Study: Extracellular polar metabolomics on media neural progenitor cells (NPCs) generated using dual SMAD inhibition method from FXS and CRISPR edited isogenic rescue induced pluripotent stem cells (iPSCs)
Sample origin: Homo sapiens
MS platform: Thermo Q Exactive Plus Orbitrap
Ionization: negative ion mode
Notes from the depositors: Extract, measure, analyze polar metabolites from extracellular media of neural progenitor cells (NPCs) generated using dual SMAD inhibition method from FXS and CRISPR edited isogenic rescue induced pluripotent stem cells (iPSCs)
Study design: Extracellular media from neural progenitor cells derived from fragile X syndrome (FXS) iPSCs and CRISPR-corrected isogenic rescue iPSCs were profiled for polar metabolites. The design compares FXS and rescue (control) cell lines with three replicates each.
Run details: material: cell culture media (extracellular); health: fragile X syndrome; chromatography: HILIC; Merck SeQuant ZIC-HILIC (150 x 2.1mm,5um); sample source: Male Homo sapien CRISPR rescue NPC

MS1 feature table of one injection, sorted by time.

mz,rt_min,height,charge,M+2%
111.007,3.67,3.7e5,-,-
212.074,3.67,1.4e5,-,-
72.008,3.67,1.0e5,-,-
95.060,3.67,8.4e4,-,-
187.073,3.67,6.8e4,-,-
179.034,3.67,6.7e4,-,-
111.019,3.69,6.6e5,-,-
119.975,3.69,3.4e5,-,-
123.044,3.69,1.7e5,-,-
199.062,3.69,1.4e5,-,-
174.022,3.69,1.4e5,-,-
151.006,3.69,1.3e5,-,-
185.046,3.69,1.2e5,-,-
213.078,3.69,1.2e5,-,-
172.051,3.69,1.2e5,-,-
117.927,3.69,1.0e5,-,-
165.018,3.69,7.9e4,-,-
228.033,3.69,7.6e4,-,-
119.043,3.69,7.5e4,-,-
170.081,3.69,7.3e4,-,-
93.044,3.72,5.9e5,-,-
152.985,3.72,3.5e5,-,-
166.050,3.72,3.0e5,-,-
112.050,3.72,2.1e5,-,-
162.041,3.72,1.9e5,-,-
171.102,3.72,1.5e5,-,-
100.984,3.72,9.0e4,-,-
142.022,3.72,8.4e4,-,-
144.019,3.72,7.7e4,-,-
154.050,3.72,6.6e4,-,-
94.976,3.72,6.6e4,-,-
350.018,3.72,9.3e4,1,-
85.028,3.74,5.4e5,-,-
138.055,3.74,2.6e5,-,-
125.899,3.74,1.7e5,-,-
248.080,3.74,1.6e5,-,-
122.060,3.74,1.1e5,-,-
94.982,3.74,6.7e4,-,-
227.067,3.75,2.1e5,1,-
180.033,3.77,3.1e5,-,-
